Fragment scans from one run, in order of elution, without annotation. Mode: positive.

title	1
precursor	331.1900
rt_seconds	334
Product m/z,Intensity %
331.1910,100
217.1910,12
220.1065,11
237.1726,9
294.2223,9
289.1210,8
191.1866,8
217.1270,8
279.2404,7
295.2235,7
253.1704,6
313.1265,6
201.1390,6
213.1866,6
322.6546,6
109.0673,6
147.1169,6
243.0827,6
294.2471,6
295.1940,6
301.1118,6
329.1662,6
329.3206,6
305.6745,6
296.0628,5
329.2155,5
149.0133,5
163.1557,5
300.1177,5
165.0167,5
291.1386,5

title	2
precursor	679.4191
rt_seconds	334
Product m/z,Intensity %
679.4150,100
677.3744,25
677.4151,18
491.3130,18
184.0756,9
311.1948,7
363.2394,7
364.2518,7
96.0492,6
625.4208,6
451.2005,6
676.4774,6
304.1900,5
492.3213,5
265.1431,5
293.1884,5
676.3940,5
277.2242,5
290.1911,5
351.1902,5
465.1461,5
642.2543,5
309.1852,5
281.1185,5
289.1332,5
453.1927,5
558.3577,5
566.2732,5
185.0566,4
359.2189,4
361.2466,4
389.1576,4
325.2304,4
341.1364,4
381.2359,4
515.2061,4

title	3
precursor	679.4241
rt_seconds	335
Product m/z,Intensity %
679.4203,100
677.3698,63
491.3178,22
492.3160,13
676.3996,11
676.4316,10
337.2393,10
259.2073,9
308.1056,9
303.2243,8
659.4368,8
184.0754,8
451.3061,8
133.0760,8
133.1042,8
265.0462,8
289.1870,8
245.0947,7
265.1279,7
461.7596,7
208.0995,7
285.0986,7
369.1759,7
347.1505,7
409.2540,7
335.2192,6
357.2027,6
366.1861,6
519.3267,6
319.2208,6
367.2040,6
605.3073,6
221.1212,6
495.2659,6
528.0314,6
551.3758,6

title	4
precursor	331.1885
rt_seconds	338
Product m/z,Intensity %
331.1901,100
119.0820,16
123.1158,14
237.2085,11
169.1034,10
295.2292,10
166.9789,10
176.9881,10
222.0812,10
108.0535,9
141.1254,8
287.1391,8
137.0651,8
179.1437,7
312.2023,7
249.2210,7
313.3121,7
271.2226,7
298.2446,7
141.9875,6
157.1040,6
214.0307,6
257.0368,6
329.1918,6
107.0892,6
205.0331,6
267.0359,6
291.1886,6
327.1506,6
120.0909,6
207.1365,6
269.2106,5
269.1806,5
312.2765,5
193.1559,5
245.0676,5

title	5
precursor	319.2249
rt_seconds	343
Product m/z,Intensity %
319.2272,100
109.1028,17
301.2179,16
167.0898,10
271.2018,10
131.0838,9
211.1626,9
265.1237,8
165.0667,7
253.1945,7
126.1360,7
205.2139,7
241.1511,7
294.6860,7
109.0667,6
217.1632,6
295.7321,6
157.0981,6
149.0154,5
233.0697,5
279.1160,5
260.0980,5
316.2027,5
155.1422,5
269.1094,5
305.1305,5
101.0605,5
123.1137,5
193.1257,5
211.1443,5
190.1737,5
238.1728,5
97.9921,4
235.1306,4
281.1996,4
286.1884,4

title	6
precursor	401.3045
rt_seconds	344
Product m/z,Intensity %
401.2994,100
282.2807,16
399.2981,16
229.1935,14
399.2528,13
243.1404,12
280.2312,11
363.2944,10
381.2376,10
281.2469,9
207.1311,9
305.1465,9
356.1403,9
383.2932,9
353.9527,9
241.0388,9
266.0940,9
247.9312,8
325.1510,8
188.1568,8
366.9909,8
115.0815,8
355.1863,7
288.2715,7
186.9640,7
244.1410,7
263.1724,7
358.1084,7
367.2123,7
74.9286,7
81.0704,7
199.0741,7
353.2081,7
255.0792,6
256.1216,6
339.1876,6

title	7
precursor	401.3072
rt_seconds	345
Product m/z,Intensity %
401.3044,100
383.2893,12
399.2597,12
366.9994,11
282.2768,11
399.2934,8
175.1037,8
79.0513,8
365.2889,7
201.1476,7
232.2066,7
381.2598,7
165.2121,7
366.3180,7
382.3008,7
137.0917,6
399.1423,6
217.0899,6
351.6900,6
364.3135,6
366.0138,6
145.1175,6
164.1481,6
301.2135,6
316.0019,6
344.3132,6
275.1359,6
379.2140,6
95.0399,6
132.0630,6
148.1132,6
296.1815,6
209.1579,5
315.2237,5
113.0707,5
115.9559,5

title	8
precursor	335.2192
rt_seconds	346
Product m/z,Intensity %
335.2147,100
333.2055,43
167.1045,17
163.1122,15
85.0973,15
98.1000,12
317.1657,11
286.9228,10
315.2003,10
107.0685,10
241.1192,10
304.1555,10
319.2878,10
139.1113,10
196.1458,10
285.1741,10
151.0907,9
247.2193,9
309.1699,9
231.0523,9
308.9060,9
273.2263,8
289.2596,8
321.1116,8
95.0829,8
123.0388,8
217.0784,8
194.0874,8
227.0518,8
236.1431,8
271.0962,8
205.0630,7
249.2101,7
264.0064,7
277.2089,7
319.2517,7

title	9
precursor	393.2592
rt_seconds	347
Product m/z,Intensity %
393.2627,100
391.2794,23
95.0871,14
391.2483,11
133.0989,10
375.2889,9
243.1498,9
144.0427,7
391.7015,7
255.1702,6
348.0052,6
351.1672,6
149.0620,6
373.2696,6
123.1155,6
386.7211,6
99.0438,6
102.0215,6
89.0606,6
376.2620,6
167.1080,5
358.7310,5
191.2061,5
280.2621,5
372.0037,5
374.1768,5
249.0206,5
127.1077,5
214.1679,5
219.2113,5
280.2316,5
295.2322,5
82.0713,5
224.1780,5
333.2832,5
351.3292,5

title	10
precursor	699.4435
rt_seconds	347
Product m/z,Intensity %
699.4476,100
697.4059,26
184.0742,17
697.4563,14
135.1155,13
283.1526,11
696.4206,10
121.1020,10
679.4277,10
251.2026,9
563.3539,9
346.1895,9
193.1254,9
604.8474,8
681.4477,7
391.2796,7
560.7494,7
228.1466,7
273.1504,7
298.1631,7
363.1979,7
245.1553,7
370.6899,7
258.1384,6
295.2230,6
412.2550,6
510.3032,6
511.3377,6
679.3863,6
129.0921,6
249.1826,6
468.2978,6
513.3373,6
159.1257,6
227.1312,6
293.2065,6

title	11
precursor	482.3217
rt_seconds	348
Product m/z,Intensity %
482.3235,100
184.0713,32
233.1534,27
479.3159,22
177.0935,18
81.0679,18
465.2475,17
464.3129,14
480.3033,13
121.0999,12
112.1184,12
479.3753,11
180.0587,11
203.0705,11
300.1435,10
365.2649,10
374.2476,10
104.1094,9
133.1060,9
297.1410,9
306.7229,9
97.1007,9
125.0572,9
141.0952,9
197.1481,9
199.0616,9
241.1300,9
255.1326,9
195.1178,9
366.2155,9
135.1178,8
185.0756,8
284.0260,8
295.2788,8
420.3556,8
167.1079,8

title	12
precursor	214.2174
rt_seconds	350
Product m/z,Intensity %
214.2143,100
192.0919,25
139.0779,10
174.0792,9
194.0698,8
97.1043,7
105.0723,7
181.0592,6
171.1175,5
177.1575,5
202.0778,5
119.0717,5

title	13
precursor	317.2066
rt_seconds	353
Product m/z,Intensity %
317.2065,100
123.1172,10
299.2034,8
126.1170,7
273.2216,6
315.2042,6
187.1437,5
84.1009,5
157.1016,5
286.1643,5
158.0916,5
255.1962,5
273.1549,5
182.0792,5
217.1205,5
247.0862,5
263.1612,5
287.6971,5
295.6841,5
85.0991,4
127.0560,4
149.0617,4
209.1922,4
239.2253,4
240.2368,4
251.2370,4
295.1653,4
95.0441,4
197.1891,4
235.1376,4
277.2245,4
281.2452,4
288.1104,4
149.0891,4
315.1737,4
167.1058,4

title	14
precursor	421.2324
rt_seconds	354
Product m/z,Intensity %
421.2345,100
419.2664,23
146.9837,13
321.1391,13
419.1863,9
221.0601,8
347.1497,7
117.0707,7
403.3202,7
378.7122,7
311.1096,6
250.1212,6
336.9250,6
261.1905,6
406.3138,6
173.0939,5
227.0639,5
142.0770,5
203.0483,5
207.1410,5
275.1982,5
389.7060,5
115.0729,5
300.2660,5
325.1756,5
374.2517,5
263.1686,5
274.2246,5
323.1309,5
351.1862,5
383.2305,5
387.2250,5
300.1252,4
323.2592,4
329.2064,4
343.0493,4

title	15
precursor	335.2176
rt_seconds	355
Product m/z,Intensity %
335.2172,100
313.7075,9
333.2394,9
87.0441,8
109.0648,8
204.1800,8
227.1109,8
278.1406,8
333.1652,8
291.1539,8
317.1906,7
333.2029,7
242.8665,7
317.0641,7
84.0429,6
99.0812,6
128.0621,6
179.0685,6
263.1301,6
301.1511,6
319.1929,6
218.0485,6
297.0395,6
331.0567,6
188.9825,6
251.0932,6
147.0680,6
195.1615,6
213.0080,6
251.0055,6
284.0970,6
149.1331,5
97.1072,5
135.1171,5
167.1026,5
181.1234,5

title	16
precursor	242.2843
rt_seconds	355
Product m/z,Intensity %
242.2857,100
230.1156,4
141.9604,3
238.1489,3
119.0842,3
223.1679,3
113.1312,3
201.1121,3
135.1205,2
196.0524,2
226.1911,2
149.1364,2
109.0719,2
225.0197,2
125.0766,2
215.0375,2

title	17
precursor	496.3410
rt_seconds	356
Product m/z,Intensity %
184.0729,100
493.3469,12
393.2582,8
85.1010,8
86.0981,8
493.3127,6
494.3183,6
459.3107,6
478.3593,6
125.0986,5
311.2495,5
165.1244,5
427.3238,5
212.1106,4
245.1364,4
368.8444,4
125.0290,4
252.1663,4
85.0692,4
187.0703,4
494.2776,4
308.2347,4
392.2619,4
475.3151,4
367.2795,4
399.3127,4
440.3255,4
213.1289,4
151.0757,3
171.0885,3
189.1531,3
281.2096,3
410.3134,3
420.9651,3
422.2327,3
119.0796,3

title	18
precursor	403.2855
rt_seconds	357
Product m/z,Intensity %
403.2821,100
401.2691,16
231.1615,11
179.0641,10
128.9658,10
401.3530,10
343.2680,9
360.2338,9
370.2130,8
95.0862,8
173.0757,8
401.2386,8
318.6700,8
359.7092,8
228.1056,7
330.2808,7
365.3178,7
245.1537,7
369.3494,7
183.0777,7
203.1778,7
355.2140,7
139.0641,7
287.1575,7
383.2653,7
386.3397,7
215.0225,6
349.3438,6
215.1797,6
233.0721,6
293.2692,6
97.1007,6
131.0002,6
184.0756,6
289.2107,6
323.1644,6

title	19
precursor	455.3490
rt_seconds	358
Product m/z,Intensity %
455.3480,100
453.2868,30
453.3405,15
189.1668,15
319.1898,13
119.0838,13
417.3272,13
435.2761,13
435.3181,13
437.3448,13
121.1011,13
124.1229,13
151.1495,12
177.1604,12
441.3351,12
398.3241,11
135.0784,11
291.2873,11
360.9713,11
122.1049,11
241.1623,11
305.1035,11
376.2914,11
441.2560,11
441.3000,11
453.1976,11
123.0464,10
204.1520,10
312.1964,10
379.2361,10
395.1700,10
421.3187,10
425.1086,10
127.1111,10
277.0908,10
323.2034,10

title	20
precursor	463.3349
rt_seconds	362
Product m/z,Intensity %
461.2853,100
461.3315,76
337.2069,33
460.3567,32
460.2978,31
149.1347,30
199.1084,25
173.1296,25
267.1706,23
351.2184,22
409.2751,22
301.2365,21
147.1183,20
443.3571,20
274.2035,20
448.3628,19
399.3194,19
363.2984,17
443.2524,17
178.0708,17
404.7233,17
433.3134,17
128.0637,16
225.0722,16
211.1477,16
134.1064,15
145.1039,15
229.1819,15
307.1665,15
442.3531,15
189.1281,15
179.1822,14
227.2039,14
433.2019,14
219.1365,13
248.1377,13

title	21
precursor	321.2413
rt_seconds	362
Product m/z,Intensity %
321.2398,100
319.2303,24
319.2982,9
299.1150,8
109.0935,7
227.1263,7
208.1402,7
149.1320,7
263.1641,7
147.1326,6
304.2491,6
185.0964,6
207.1425,6
306.2420,6
221.1847,6
165.0948,5
279.1000,5
297.6846,5
303.2230,5
89.0579,5
107.0842,5
189.1650,5
203.0345,5
279.1573,5
293.2883,5
208.1696,4
255.1960,4
258.1221,4
267.1334,4
277.8805,4
193.0939,4
167.1061,3
178.9873,3

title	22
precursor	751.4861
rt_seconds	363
Product m/z,Intensity %
751.4836,100
749.4438,40
748.4379,20
391.2759,11
449.2924,9
529.3628,9
747.5101,9
151.0749,9
321.2397,8
602.3666,8
391.9704,7
184.0748,7
365.1958,7
308.2256,7
455.3221,7
633.3847,7
135.1290,7
179.0626,7
404.1402,7
440.3380,7
461.2892,7
380.2498,7
439.2769,7
471.2999,7
570.8397,7
135.0786,6
399.2506,6
426.7222,6
469.2884,6
581.8475,6
171.0949,6
375.1060,6
379.2250,6
696.5076,6
215.1801,6
267.1519,6

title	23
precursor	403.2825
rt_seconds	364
Product m/z,Intensity %
403.2839,100
401.2678,12
283.2624,11
137.1346,9
165.0872,8
327.1868,8
109.0678,7
314.2587,7
161.0899,7
109.1029,7
305.1205,7
306.1138,7
367.2635,7
196.0856,6
380.9981,6
183.0681,6
191.0361,6
205.0052,6
279.2093,6
374.6812,6
391.1444,6
147.1134,5
227.1405,5
99.0309,5
168.0783,5
133.1014,5
348.1883,5
211.0687,5
306.2948,5
119.0891,4
167.1026,4
328.1952,4
163.1361,4
239.1713,4
285.2057,4
99.0775,4

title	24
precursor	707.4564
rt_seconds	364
Product m/z,Intensity %
707.4538,100
184.0730,10
705.3694,8
705.4185,8
704.4523,8
293.2038,6
321.2363,6
415.2374,4
235.1544,4
409.2779,4
405.2615,4
411.3363,4
223.1286,4
355.2073,4
359.1820,4
572.5085,4
687.4361,4
435.2307,3
535.2526,3
125.0639,3
411.2332,3
127.1150,3
289.1475,3
363.2419,3
411.1753,3
211.9919,3
376.1399,3
411.2580,3
519.3404,3
369.2018,3
496.8539,3
200.1385,3
211.0691,3
325.3201,3
213.0417,3
257.1488,3

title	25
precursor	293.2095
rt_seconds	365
Product m/z,Intensity %
293.2076,100
284.1517,8
239.0576,8
277.2334,8
93.0725,7
258.1949,7
176.1339,7
262.1605,7
283.1663,7
81.0684,6
177.1283,6
210.0501,6
149.1321,6
169.1264,6
180.0706,6
199.1447,6
259.2020,6
270.0679,6
142.9779,5
219.1230,5
251.0703,5
285.2118,5
217.1667,5
214.9983,5
265.1353,5
118.0883,5
137.1307,5
278.2241,5
275.1787,4
119.0830,4
107.0663,4
159.1213,4

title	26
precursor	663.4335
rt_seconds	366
Product m/z,Intensity %
663.4283,100
661.3965,12
223.1378,7
184.0747,5
475.3413,4
660.4368,3
660.3276,3
149.1323,3
661.3112,3
644.4468,3
107.0872,3
646.4453,3
163.1496,3
645.4270,3
660.4942,3
367.1451,3
439.2343,3
147.1137,3
365.2143,2
437.3139,2
256.0517,2
413.2824,2
627.3705,2
660.3967,2
283.1734,2
628.3330,2
165.1252,2
409.3302,2
324.1714,2
476.3156,2
661.9020,2
139.0933,2
305.2160,2
535.1449,2
205.1318,2
364.0486,2

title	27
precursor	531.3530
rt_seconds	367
Product m/z,Intensity %
531.3516,100
529.3423,13
513.3386,9
387.2374,7
227.1271,6
245.1371,5
369.2418,5
201.1521,5
258.9987,4
371.2469,4
497.3067,4
125.0987,4
171.1057,4
343.2394,4
427.3066,4
261.1761,4
397.2317,3
480.4922,3
514.3057,3
515.3442,3
245.2317,3
192.1754,3
512.3917,3
513.2938,3
96.0860,3
349.3179,3
529.8046,3
369.1986,3
514.3467,3
97.1039,3
341.1677,3
265.1711,3
161.0954,3
395.3213,3
511.3419,3
112.0434,3

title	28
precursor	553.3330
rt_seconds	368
Product m/z,Intensity %
553.3367,100
551.3282,47
227.2033,19
550.4293,14
551.3894,12
291.1997,12
249.1073,11
313.2803,10
99.0447,10
189.0988,10
232.2268,10
393.2291,10
355.0892,9
202.0595,9
209.0415,9
371.2501,9
409.2138,9
181.0840,8
342.2480,8
381.1913,8
349.1979,8
476.7442,8
121.1071,8
233.1503,8
249.0438,8
353.2293,8
437.3424,8
163.1511,7
225.0239,7
265.1118,7
395.0625,7
550.3643,7
145.0970,7
227.1217,7
395.2290,7
185.1137,7

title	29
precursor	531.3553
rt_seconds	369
Product m/z,Intensity %
531.3524,100
529.3089,43
529.3546,37
387.2379,23
514.3422,17
529.8207,16
528.3304,14
513.3309,13
201.1469,12
153.0873,12
498.3643,11
369.2404,11
528.7370,11
229.1107,11
371.2530,10
183.1107,10
329.2207,9
339.1762,9
470.3720,9
493.7575,9
210.0754,8
213.0748,8
227.1281,8
528.2411,8
144.0991,8
151.9950,7
173.1336,7
477.3846,7
109.0987,7
217.0784,7
133.0985,7
275.1953,7
455.2804,7
479.2551,7
498.4290,7
231.1362,7

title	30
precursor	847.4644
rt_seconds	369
Product m/z,Intensity %
847.4630,100
685.4081,13
184.0737,12
497.3434,9
507.2842,7
843.4914,7
844.5230,7
845.5070,7
207.1366,6
461.2271,6
515.3374,6
591.2285,6
491.3147,6
95.0865,5
209.1475,5
211.0920,5
406.2973,5
423.2102,5
429.1662,5
357.3121,5
181.1223,5
430.1948,5
313.2004,5
528.4206,5
533.3470,5
303.1703,5
348.1813,5
433.2155,5
834.5464,5
475.3497,4
553.3383,4
509.3293,4
295.2210,4
509.2609,4
542.4025,4
318.2447,4

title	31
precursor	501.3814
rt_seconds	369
Product m/z,Intensity %
498.3376,100
499.3476,85
131.0869,47
119.0821,46
481.2938,45
125.0929,43
424.2757,31
499.2777,30
184.0756,29
386.1890,29
421.3179,29
189.1687,28
227.1270,28
169.0683,28
301.2172,28
221.1230,26
177.1179,25
423.3217,25
197.0666,25
463.1989,24
464.3336,24
267.1708,23
403.2274,23
420.3828,23
335.1765,22
465.3011,22
107.0863,22
371.2523,22
88.0378,21
253.2125,21
99.0445,20
125.0578,20
320.2792,20
104.1050,20
173.1298,20
483.2839,20

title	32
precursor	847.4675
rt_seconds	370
Product m/z,Intensity %
847.4642,100
845.5517,15
845.4916,15
184.0774,13
465.3416,9
591.2357,9
477.6925,9
449.2752,9
663.3885,9
283.1156,8
429.1703,8
497.3204,8
484.3680,8
845.4260,8
393.2664,8
532.7562,8
551.3237,8
439.2668,7
366.2993,7
289.1333,7
461.2952,7
843.5588,7
260.0457,7
339.2895,7
689.3893,7
211.0242,6
234.0994,6
371.2089,6
497.2536,6
827.4482,6
829.3808,6
399.2456,6
464.2844,6
699.3545,6
85.0285,6
152.0638,6

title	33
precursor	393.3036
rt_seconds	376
Product m/z,Intensity %
393.3003,100
391.2812,50
369.1683,19
255.2090,10
123.1170,8
159.1177,7
377.3381,6
243.1789,6
321.1844,6
321.6904,6
113.0912,6
208.9977,6
217.1929,6
306.6813,6
370.1729,6
375.3035,6
337.7247,6
372.2389,6
376.2940,6
311.1679,6
200.1509,5
373.6880,5
113.0613,5
149.1380,5
193.0311,5
280.1459,5
307.1975,5
352.2007,5
363.2883,5
184.9925,5
242.1390,5
271.1532,5
271.1890,5
295.0181,5
335.1083,5
163.1143,5

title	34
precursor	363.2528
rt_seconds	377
Product m/z,Intensity %
363.2495,100
361.2392,11
245.1882,11
347.2988,10
303.2352,8
346.2342,8
80.0561,8
147.1131,8
109.1002,8
185.1325,7
255.2203,7
145.0876,7
294.9437,7
162.1354,6
249.1106,6
201.9545,6
141.0952,6
167.0546,5
86.0964,5
282.9290,5
285.2207,5
83.0511,5
317.2924,5
321.1792,5
336.7322,5
124.9949,5
215.1325,5
231.1378,5
305.2534,5
329.1738,5
334.7075,5
233.1816,5
291.0634,5
333.2159,5
343.2935,5
133.0997,4

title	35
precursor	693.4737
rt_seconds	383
Product m/z,Intensity %
693.4729,100
691.3968,7
691.4426,7
690.4512,7
691.3638,6
184.0723,5
677.4377,5
617.3630,5
691.5421,4
401.2199,4
177.1017,3
673.4817,3
125.0573,3
293.0876,3
169.0970,3
291.2000,3
351.2178,3
275.2126,3
224.2355,3
491.3750,3
249.1886,3
462.8189,3
209.1153,3
339.2901,3
409.2115,3
686.9370,3
395.2462,3
504.3278,3
201.0714,3
263.1184,3
321.2461,3
394.2871,3
479.3778,3
561.3696,3
185.0842,3
363.2549,3

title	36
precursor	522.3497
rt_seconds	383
Product m/z,Intensity %
522.3555,100
184.0721,79
520.3348,29
104.1065,17
519.3326,13
504.3423,13
519.3821,12
227.1328,11
507.3735,11
167.1003,10
124.9968,9
237.1482,8
185.0804,8
229.1737,6
179.1782,6
193.1252,6
337.2937,5
435.2541,5
505.3380,5
143.0784,5
101.0609,5
183.0751,5
222.1491,5
506.3478,5
520.7098,5
83.0807,5
179.1475,5
155.1093,5
343.1021,5
233.0386,4
309.0768,4
245.1345,4
405.2587,4
333.1701,4
126.0019,4
165.0909,4

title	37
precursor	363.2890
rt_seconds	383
Product m/z,Intensity %
363.2855,100
361.2777,32
361.2322,21
322.8910,11
207.1381,11
352.1688,11
320.6713,10
134.0927,10
85.0647,10
145.1054,10
195.0132,9
98.9739,8
229.1313,8
163.0625,8
338.1408,8
149.0177,8
161.0811,8
243.1071,8
347.2888,8
172.1230,8
195.1148,8
327.2941,8
344.2754,8
135.1188,7
334.2617,7
348.1324,7
207.0679,7
246.8567,7
257.1854,7
281.0630,7
338.1945,7
340.2426,7
168.1478,6
185.1320,6
217.1212,6
273.2622,6

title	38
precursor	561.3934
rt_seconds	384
Product m/z,Intensity %
561.3972,100
559.3202,8
559.3776,5
543.3690,4
457.2386,4
559.4344,4
541.3453,4
558.3562,4
173.1339,4
249.2060,4
117.0586,3
195.1349,3
235.2053,3
453.0779,3
329.2365,3
275.2369,3
501.3176,3
525.2570,3
222.0683,3
277.1804,3
399.7260,3
332.2155,3
186.1012,3
262.1252,3
307.1815,3
330.2210,3
425.2621,3
463.7519,3
527.3660,3
142.0751,3
170.0755,3
257.2463,3
265.1804,3
293.0978,3
419.2431,3
93.0693,2

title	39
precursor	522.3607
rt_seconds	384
Product m/z,Intensity %
522.3557,100
184.0732,92
520.3403,18
275.1953,14
519.3841,14
519.3516,12
258.1089,11
125.0008,11
152.1143,10
501.3653,9
166.0615,9
149.0972,9
313.2813,8
507.3696,8
103.0496,7
396.2359,7
185.0790,7
257.1903,7
387.0998,7
86.0974,7
95.0825,6
153.1343,6
164.9317,6
261.2232,6
488.3484,6
207.1402,6
109.0958,6
482.2946,6
111.0777,6
221.0782,6
263.1116,6
329.6684,6
403.3051,6
505.3385,6
139.0778,5
243.1642,5

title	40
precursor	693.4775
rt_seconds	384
Product m/z,Intensity %
693.4769,100
184.0736,40
691.4017,29
691.4656,24
691.3592,14
690.4365,13
393.3061,12
459.2918,11
662.4258,10
319.2216,10
393.2391,10
467.2337,9
395.1692,9
521.3068,9
550.3279,9
291.2018,9
293.2151,9
95.0855,8
154.9590,8
255.1953,8
321.2399,8
376.1162,8
355.1924,7
478.0889,7
691.2606,7
147.1175,7
371.1795,7
425.2085,7
673.4146,7
379.2331,7
401.2353,7
417.1619,7
504.2916,7
198.1200,7
275.2038,7
594.3875,7
